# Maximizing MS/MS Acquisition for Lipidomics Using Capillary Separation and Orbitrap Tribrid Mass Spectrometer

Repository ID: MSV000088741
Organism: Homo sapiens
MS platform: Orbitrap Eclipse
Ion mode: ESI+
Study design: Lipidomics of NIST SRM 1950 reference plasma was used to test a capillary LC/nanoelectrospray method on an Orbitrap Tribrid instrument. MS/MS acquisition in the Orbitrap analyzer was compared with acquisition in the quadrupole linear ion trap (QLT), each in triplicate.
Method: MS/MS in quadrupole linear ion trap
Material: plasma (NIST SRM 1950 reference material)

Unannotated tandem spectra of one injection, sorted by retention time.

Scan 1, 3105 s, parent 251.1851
56.9820,480; 58.9971,907; 59.9990,721; 82.9320,142; 88.0890,339; 89.0210,131; 98.9110,147; 101.0390,373; 113.0800,126; 120.0391,107; 121.1010,107; 121.9271,123; 124.0710,116; 135.0531,174; 140.0041,207; 140.8700,100; 149.0070,374; 149.9500,632; 154.0781,118; 162.8981,103; 191.9080,127; 195.8450,126; 196.1980,259; 209.9180,129; 223.8840,384; 224.2220,188; 234.0780,849; 235.0241,999

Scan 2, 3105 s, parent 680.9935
102.0900,129; 202.9360,98; 220.9700,253; 225.1260,151; 238.9800,104; 298.8720,183; 321.2780,88; 387.9290,225; 388.7080,283; 389.1190,219; 404.0380,99; 429.9080,192; 431.0850,200; 444.8151,249; 464.8940,135; 471.9311,186; 472.8351,812; 487.2740,110; 487.7290,294; 514.8190,867; 529.0571,218; 529.9810,464; 543.6050,115; 555.0891,177; 555.7270,95; 557.0051,999; 557.4321,90; 644.4910,148

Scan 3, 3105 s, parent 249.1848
42.9280,107; 52.9400,106; 54.9160,136; 56.9850,591; 59.0020,662; 70.9990,121; 79.1061,387; 80.9840,999; 84.0040,199; 88.1040,109; 99.1220,269; 101.0790,962; 105.0730,145; 118.0251,134; 119.1220,383; 119.8650,282; 133.1340,261; 149.0111,154; 161.9051,769; 165.8420,217; 168.8611,121; 170.0220,191; 175.8501,138; 194.1680,555; 201.8221,131; 204.1671,142; 222.0501,209; 231.8880,309

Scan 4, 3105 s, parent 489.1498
74.0280,682; 88.0890,241; 95.0830,106; 102.0491,568; 103.0090,89; 104.9570,999; 121.0981,116; 123.0050,785; 139.9341,232; 149.1701,119; 166.9780,126; 241.0211,205; 245.2490,132; 277.2550,107; 328.3420,243; 339.1390,174; 356.7570,126; 373.1711,109; 387.1471,99; 393.1740,160; 395.0500,114; 400.9211,264; 403.1350,193; 411.1790,634; 412.5050,92; 418.9790,714; 450.2770,180; 471.2350,150

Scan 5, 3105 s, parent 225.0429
54.9921,999; 72.9921,195; 83.0640,535

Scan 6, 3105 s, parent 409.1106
56.9950,69; 70.9890,58; 82.9361,104; 101.0390,217; 101.9221,54; 111.0391,80; 121.1630,81; 123.0390,118; 146.1150,57; 148.9301,59; 164.8091,74; 169.1380,57; 180.0560,56; 215.1250,53; 228.8971,999; 256.9190,62; 265.2940,66; 271.0651,559; 324.3400,68; 339.7020,55; 348.9610,80; 354.9020,75; 356.8170,192; 363.0100,59; 380.7300,54; 382.8930,80; 391.1600,165; 392.2760,54

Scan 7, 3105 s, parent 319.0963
56.9621,70; 71.0470,79; 74.9270,64; 81.0210,93; 95.0440,84; 97.1100,74; 98.9410,917; 110.9400,104; 113.0451,105; 121.0290,999; 123.0400,94; 133.0930,130; 149.1290,207; 151.1700,82; 159.1571,68; 163.1230,102; 172.9940,73; 176.9790,65; 222.9000,65; 225.0031,178; 249.2020,109; 258.9791,76; 262.8900,74; 277.3390,68; 285.2500,67; 291.1461,64; 301.0190,195; 308.7470,235

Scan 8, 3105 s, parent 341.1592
54.9921,103; 56.9231,300; 71.0421,137; 73.0920,989; 74.0041,350; 74.8950,81; 78.9400,70; 85.1000,331; 86.9830,47; 87.9660,187; 91.0220,934; 92.0680,263; 95.0221,71; 98.9940,999; 100.0120,430; 102.1120,121; 125.1641,49; 139.0540,62; 166.0541,57; 190.1661,45; 194.0820,56; 240.1691,54; 260.1190,53; 271.9120,50; 298.2080,57; 314.2060,74; 324.0770,69; 326.0130,635

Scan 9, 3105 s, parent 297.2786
54.9361,492; 56.9791,290; 69.0151,184; 71.0820,161; 73.0380,266; 75.0160,64; 78.9321,49; 80.9540,224; 83.0450,131; 85.0850,105; 91.0041,178; 93.0350,60; 95.0510,73; 111.0150,67; 121.0260,59; 133.0550,71; 134.9551,44; 142.0881,53; 199.2361,47; 224.9770,442; 226.0400,156; 227.0970,999; 228.8990,160; 230.8741,46; 279.2480,61; 280.9570,97; 283.0090,102; 283.3330,45

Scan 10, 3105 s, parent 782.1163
86.0340,61; 88.0660,245; 184.0531,999; 468.9200,42; 510.8120,66; 552.9551,188; 557.8621,45; 584.8821,94

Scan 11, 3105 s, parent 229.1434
42.9220,85; 54.9450,349; 56.8950,143; 69.0291,999; 73.0131,71; 74.9250,62; 83.0170,209; 85.0611,101; 88.0021,404; 88.9280,66; 94.9570,193; 97.0620,167; 101.0100,107; 105.0390,171; 108.1060,165; 111.0730,155; 114.1520,773; 115.0380,536; 121.0260,56; 123.1010,109; 131.0501,58; 135.1450,57; 141.9901,356; 144.9841,68; 147.0320,79; 151.0851,255; 187.0690,76; 211.1520,112

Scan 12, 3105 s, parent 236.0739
55.8940,71; 56.9711,999; 57.9060,371; 58.9731,139; 74.0510,92; 77.0290,174; 88.9041,56; 95.1271,426; 102.0321,282; 103.9801,156; 107.0101,84; 119.1030,74; 122.9750,119; 140.9140,525; 157.0201,42; 158.9211,152; 160.0061,81; 162.9471,53; 175.0071,104; 176.1700,41; 178.1820,60; 179.0310,429; 180.0380,805; 190.0550,45; 194.0710,105; 208.1001,127; 218.1100,184; 219.0350,775

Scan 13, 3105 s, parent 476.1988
88.0800,798; 102.0650,317; 142.0661,999; 148.9691,227; 149.9191,209; 221.1200,308; 222.0970,350; 223.1320,173; 225.0190,305; 226.0090,187; 226.9340,203; 228.0891,309; 239.0821,551; 240.1420,312; 240.9010,247; 242.0670,232; 284.0000,194; 285.0110,144; 296.1670,257; 297.1941,172; 298.1250,498; 300.0140,199; 300.9630,258; 302.1490,426; 316.0170,213; 355.9781,145; 370.9640,216; 372.1320,709

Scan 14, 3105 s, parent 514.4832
88.0250,999; 89.0790,222; 102.0800,112; 385.6540,51; 386.0790,52; 399.7400,80

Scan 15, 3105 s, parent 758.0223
149.0350,159; 184.0230,999; 224.8421,90; 238.9150,115; 280.9531,136; 285.1880,86; 298.9550,630; 355.0390,257; 356.9100,123; 359.0471,298; 384.6870,320; 385.1220,112; 399.4600,75; 399.9170,97; 400.9470,109; 414.7970,90; 415.1580,281; 427.0380,191; 429.0641,131; 468.7120,159; 469.0340,143; 483.7570,117; 495.6840,185; 510.8350,340; 525.7650,129; 526.1520,129; 552.9791,667; 585.0960,104

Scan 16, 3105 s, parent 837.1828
102.1120,999; 184.0740,319; 335.1591,77; 356.1350,64; 370.7600,82; 373.4050,56; 374.9100,62; 383.4590,129; 440.8250,53; 443.8000,59; 467.8971,140; 482.7190,97; 498.8030,55; 508.9870,74; 509.8710,203; 513.0361,131; 541.3310,64; 549.9970,55; 551.2250,70; 551.9490,410; 552.7380,116; 556.7081,121; 577.5230,129; 584.2390,154; 600.1691,86; 673.0390,84; 688.8750,75; 727.9890,63

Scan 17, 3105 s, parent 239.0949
44.9371,364; 56.9110,622; 57.9601,272; 73.0761,330; 88.9890,825; 91.0611,846; 91.9900,378; 95.1040,365; 104.9970,235; 108.9670,340; 110.1410,323; 121.0460,305; 123.0991,302; 124.0921,260; 128.9661,313; 138.1230,295; 150.9600,442; 157.9991,999; 159.1920,261; 162.0080,231; 167.0131,273; 169.8580,287; 183.9280,501; 195.0821,262; 199.9520,215; 212.0070,372; 221.8370,440; 222.2590,903

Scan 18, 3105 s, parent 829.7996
95.0180,44; 109.0370,42; 184.1330,399; 523.5040,194; 570.5411,999; 646.3100,53; 812.0580,55

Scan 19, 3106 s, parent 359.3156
54.9371,75; 57.0081,47; 71.0431,45; 81.0700,44; 95.1330,43; 98.9970,999; 100.0551,374; 177.0510,48; 269.0640,46; 270.1591,139; 341.0460,44

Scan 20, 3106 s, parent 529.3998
86.0180,46; 102.1060,999; 103.0970,207; 184.0450,396; 511.3391,44

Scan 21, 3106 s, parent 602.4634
66.9600,380; 69.0060,308; 81.0240,757; 83.1200,291; 88.0830,426; 109.0350,409; 148.9821,269; 227.2470,669; 320.2460,262; 356.9600,384; 357.4110,329; 384.6640,487; 385.0030,411; 398.3900,370; 399.4571,999; 401.1700,305; 412.7220,532; 427.8461,544; 434.2421,281; 454.9961,758; 469.1670,336; 470.1640,637; 496.8531,854; 497.3320,278; 511.9640,567; 525.9340,502; 538.9690,693; 584.6580,370

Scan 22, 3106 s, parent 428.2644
56.9091,92; 70.9630,197; 72.0470,45; 74.0550,42; 121.0950,136; 122.0390,74; 139.1380,309; 140.0620,163; 185.1201,218; 186.0730,130; 203.0900,999; 204.1040,568

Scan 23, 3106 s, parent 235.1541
57.0891,999; 95.0930,84; 109.0221,47; 118.1131,96; 123.0230,108; 133.1140,41; 163.0160,42; 174.0510,52; 175.0820,52; 179.0871,915; 217.2001,54; 219.0140,40

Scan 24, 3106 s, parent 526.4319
80.9740,135; 82.8840,94; 85.1220,162; 86.8991,135; 89.0330,699; 100.0191,621; 102.0101,753; 125.0871,93; 133.0500,696; 143.0391,149; 161.0941,104; 176.9841,169; 184.0381,262; 201.9381,236; 212.1060,135; 227.1691,138; 235.1850,109; 247.1820,113; 283.1430,115; 315.2560,166; 327.1840,393; 342.0900,146; 367.2690,120; 431.2130,144; 476.3140,139; 476.8560,104; 490.6541,169; 526.4380,999

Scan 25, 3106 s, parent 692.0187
353.7300,58; 381.6560,159; 382.0270,147; 382.8900,69; 396.7081,193; 399.8390,140; 423.6671,244; 437.7671,79; 438.8530,188; 439.4600,89; 465.8611,288; 466.2410,83; 479.9130,102; 480.7560,120; 481.0740,63; 482.0040,65; 496.5430,61; 507.8441,203; 508.8470,72; 522.9451,320; 550.0500,999; 554.8260,233; 555.2671,75; 568.1060,136; 581.7180,60; 582.0870,409; 596.3980,106; 632.0430,98

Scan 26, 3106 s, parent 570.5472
67.0710,165; 69.0510,374; 81.1030,591; 85.0140,401; 89.0720,201; 93.0680,91; 95.1050,999; 97.0440,190; 100.1341,99; 111.1431,311; 121.0900,468; 123.1261,257; 124.9951,114; 130.1431,101; 133.1720,291; 135.0030,326; 137.1010,182; 172.1130,123; 177.1660,219; 184.1511,134; 207.2090,99; 225.2830,813; 254.2370,186; 272.2971,600; 367.1230,90; 371.4270,94; 500.2290,97; 549.6291,107

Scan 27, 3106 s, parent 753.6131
86.0740,52; 184.0780,999; 185.0370,254; 186.1050,106

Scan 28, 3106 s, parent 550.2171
221.1960,61; 222.0190,49; 223.0650,44; 238.9461,41; 239.2880,56; 240.0950,88; 240.8830,65; 297.0850,41; 355.8280,50; 356.7231,324; 371.0640,43; 384.7750,999; 426.7910,695; 468.8791,398; 510.9740,184

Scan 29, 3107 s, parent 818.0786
184.0990,999; 184.8830,273; 299.1310,115; 300.0311,139; 355.1281,279; 356.8540,133; 384.9401,246; 424.7901,129; 441.8660,271; 442.9541,226; 468.7650,122; 470.0520,113; 485.2430,205; 496.0410,350; 509.7870,186; 510.9860,174; 517.9561,118; 525.8721,402; 536.7040,140; 537.5510,169; 552.8970,412; 565.7650,164; 584.8900,121; 594.8010,115; 622.8890,191; 634.1551,129; 731.9080,125; 758.1160,138

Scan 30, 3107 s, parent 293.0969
58.9371,97; 67.0160,40; 81.0920,42; 100.9730,999; 105.1430,42; 121.0180,47; 122.9950,890; 135.1411,69; 148.9481,133; 175.0511,40; 177.0301,40; 193.1850,55; 197.0650,99; 233.0650,41; 251.1501,70

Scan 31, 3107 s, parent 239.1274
44.9250,464; 55.0130,75; 56.8991,393; 58.9310,191; 60.0380,102; 69.0580,78; 71.0081,130; 73.0290,574; 80.8911,195; 83.0480,123; 85.0571,73; 89.0830,492; 91.0130,914; 94.9980,188; 97.0671,111; 99.0501,74; 105.0120,525; 109.0930,284; 121.0291,92; 123.1300,186; 133.1290,146; 137.0871,145; 146.0451,115; 154.8470,90; 165.0600,159; 179.1110,91; 211.0610,173; 221.1151,999

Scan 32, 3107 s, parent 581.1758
88.0460,155; 102.0420,115; 148.8580,102; 197.0930,448; 198.0831,348; 212.2710,82; 271.2670,89; 331.1190,117; 353.8460,151; 381.9871,363; 386.2380,60; 397.7931,109; 410.9571,221; 411.8720,393; 412.2800,294; 423.8860,554; 424.2420,107; 447.5210,80; 463.9060,76; 465.4750,100; 465.8270,999; 507.9760,330; 519.3600,71; 522.6860,95; 539.7130,112; 547.2781,120; 549.9041,165; 550.3970,86

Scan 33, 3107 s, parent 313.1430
54.9160,551; 55.8950,91; 56.9640,335; 69.0430,141; 70.9770,355; 81.0370,355; 82.0051,99; 88.0350,130; 91.0001,999; 92.0670,641; 93.0910,325; 95.0700,118; 96.9811,123; 104.9411,135; 111.1480,137; 121.0911,395; 139.0941,633; 148.9391,814; 149.9320,268; 151.0240,330; 158.9430,109; 185.0970,205; 187.2400,126; 203.2140,822; 225.1150,170; 226.1360,584; 227.1601,102; 254.8940,101

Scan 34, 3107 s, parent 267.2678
54.9700,82; 56.9761,999; 59.0391,82; 69.0511,212; 71.0540,145; 85.0030,148; 94.9830,195; 97.1250,235; 98.9321,238; 100.9400,148; 102.0850,84; 109.1310,294; 111.0420,110; 121.0711,193; 125.0581,108; 133.1350,122; 135.1730,91; 149.0890,302; 151.1210,96; 152.9810,88; 163.0811,90; 165.1150,182; 168.9441,89; 179.1011,103; 193.0790,137; 207.1150,165; 225.1810,176; 249.1910,136

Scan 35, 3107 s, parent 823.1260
87.9770,753; 102.1111,999; 166.1350,139; 184.0951,206; 239.1451,317; 243.1641,153; 250.0811,209; 303.1410,127; 356.4000,145; 401.3920,129; 411.1370,165; 469.6811,272; 511.0030,149; 527.1031,297; 528.8570,130; 537.4821,284; 549.8780,167; 551.4421,659; 553.6121,302; 553.9370,241; 554.3110,200; 576.1690,125; 579.6660,150; 585.0350,194; 585.9450,555; 630.2900,138; 697.2550,158; 721.9471,220

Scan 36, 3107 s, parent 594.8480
102.1370,290; 332.9830,197; 351.0630,212; 357.0490,398; 357.8480,209; 358.6801,617; 371.8020,231; 374.7980,192; 386.9890,378; 399.9130,288; 400.8900,912; 408.9841,478; 409.3650,271; 414.8700,220; 427.0181,216; 428.5120,999; 428.8210,640; 429.1951,484; 442.9980,664; 469.8720,199; 470.8461,917; 475.0531,254; 484.9600,527; 498.7700,490; 500.2940,222; 512.8450,295; 513.2140,245; 530.9551,308

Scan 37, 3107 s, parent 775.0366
314.2430,905; 315.2930,866; 315.6841,232; 355.6890,143; 383.8310,387; 397.6540,149; 425.7110,228; 426.0990,268; 440.8760,280; 441.6981,233; 466.7650,221; 467.5370,230; 467.9950,525; 509.0620,178; 509.9920,999; 513.7960,499; 514.2680,126; 514.9080,136; 524.9910,145; 525.9700,174; 541.7510,397; 542.1130,288; 551.9601,173; 563.1480,165; 578.0220,615; 590.8040,303; 605.0460,534; 715.0500,710

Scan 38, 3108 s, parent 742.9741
184.1131,63; 355.7361,87; 397.8450,100; 398.6901,113; 410.7290,99; 411.6560,218; 425.8081,118; 426.8490,251; 453.7410,448; 466.7350,62; 468.7631,343; 469.1820,147; 482.7990,109; 483.7050,67; 494.8781,117; 495.8630,487; 510.1800,70; 510.5070,60; 510.8490,863; 511.7650,71; 524.6570,162; 537.9410,949; 560.8000,68; 569.8710,60; 577.8760,123; 578.2371,63; 619.9170,999; 700.7531,77

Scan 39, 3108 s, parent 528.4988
88.0741,42; 102.0520,999; 103.1051,270; 104.1441,114; 184.0230,287; 511.3600,53

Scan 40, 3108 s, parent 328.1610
56.9950,71; 87.9550,56; 90.9950,115; 98.9821,140; 102.1080,46; 221.0820,763; 225.0340,250; 239.0470,999

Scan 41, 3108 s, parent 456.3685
56.9761,543; 58.9791,388; 59.9960,183; 74.0580,837; 82.9041,236; 84.9751,616; 88.0730,999; 186.8201,355; 197.0371,201; 202.1680,292; 229.2250,373; 234.1371,365; 256.2200,207; 267.1400,505; 279.8961,202; 325.8851,459; 355.6890,253; 356.9430,356; 359.0590,261; 360.7260,322; 386.7130,240; 400.7700,182; 402.9290,236; 413.9490,266; 415.0831,264; 426.7821,405; 430.2810,176; 438.1260,338

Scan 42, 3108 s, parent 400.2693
54.9860,60; 71.0580,105; 74.0180,69; 88.0981,999; 102.0710,123; 110.9671,127; 130.0810,49; 146.9580,62; 165.0231,89; 175.1041,62; 199.0080,102; 200.1100,68; 221.2710,87; 239.1761,99; 249.0200,137; 267.1160,119; 277.1850,185; 295.2760,60; 372.4140,42

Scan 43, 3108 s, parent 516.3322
84.9890,76; 88.0691,338; 89.0601,98; 102.1090,999; 103.1361,51; 327.2771,56; 355.2671,125; 422.2220,42

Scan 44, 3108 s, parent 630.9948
352.9910,118; 355.9011,231; 356.8970,919; 371.0991,123; 371.6931,610; 372.7630,220; 373.1541,101; 380.8160,186; 382.3430,104; 398.3050,86; 398.8281,999; 413.7601,354; 414.1170,93; 423.1910,108; 424.9180,108; 438.7191,106; 439.8160,136; 440.9780,542; 451.9961,87; 455.7881,340; 464.9890,92; 482.9970,517; 497.7940,176; 506.9840,113; 522.0150,139; 539.8831,84; 549.1020,306; 585.2070,120

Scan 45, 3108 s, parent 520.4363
102.0860,999; 104.1240,262; 184.0030,255; 264.2050,60; 285.1930,46; 503.4190,41

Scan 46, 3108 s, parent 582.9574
354.6790,166; 355.1711,85; 382.8140,999; 397.8420,146; 398.6761,58; 424.7600,851; 439.7121,65; 466.8740,588; 481.7161,54; 508.9930,364; 551.0720,200

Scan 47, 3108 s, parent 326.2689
56.9460,70; 58.9180,282; 70.9591,82; 84.9630,52; 88.0400,90; 88.9670,89; 94.9470,56; 116.9841,51; 121.1220,76; 142.0261,40; 163.9540,43; 183.1280,117; 209.0691,42; 241.9570,999; 266.1350,42; 283.9180,65

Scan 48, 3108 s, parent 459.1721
73.0470,341; 90.9810,177; 102.0511,250; 149.0270,742; 149.8781,250; 159.0151,171; 167.0311,382; 168.0081,163; 170.2040,105; 220.9860,436; 222.0180,343; 225.0150,926; 225.9060,625; 226.2230,296; 227.1270,117; 228.0981,119; 239.1080,999; 239.7570,127; 240.1510,513; 282.0170,204; 295.0720,152; 296.1581,172; 298.7700,518; 299.1550,225; 300.1090,470; 356.2710,92; 370.1371,172; 383.3890,325

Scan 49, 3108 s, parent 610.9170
72.9360,94; 167.0371,80; 222.1080,79; 239.1380,103; 252.7481,52; 285.2211,143; 296.0781,95; 298.9100,70; 299.2981,118; 300.0000,94; 355.0251,606; 356.0121,999; 356.6601,57; 357.2610,67; 372.1440,128; 378.9341,61; 384.8351,122; 401.8400,67; 402.3570,52; 416.1030,49; 420.2730,45; 430.8290,46; 435.9950,75; 441.7420,46; 468.6561,49; 510.8730,115; 514.7770,46; 526.7000,54

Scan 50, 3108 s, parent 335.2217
56.9291,212; 67.0861,88; 85.0960,432; 97.0671,41; 98.9280,46; 102.1301,309; 121.0700,328; 135.1220,108; 149.0090,999; 161.1160,40; 165.1021,66; 175.0000,77; 215.2040,43; 219.2700,52; 233.2850,59; 237.1681,60; 241.0261,185; 257.1611,54; 275.2411,66; 317.1450,78; 318.3820,48

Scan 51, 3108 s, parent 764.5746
83.9670,42; 103.1430,125; 184.0760,999; 375.8220,61; 437.1410,45; 444.3370,40; 542.5680,55; 625.4451,54; 679.5410,69
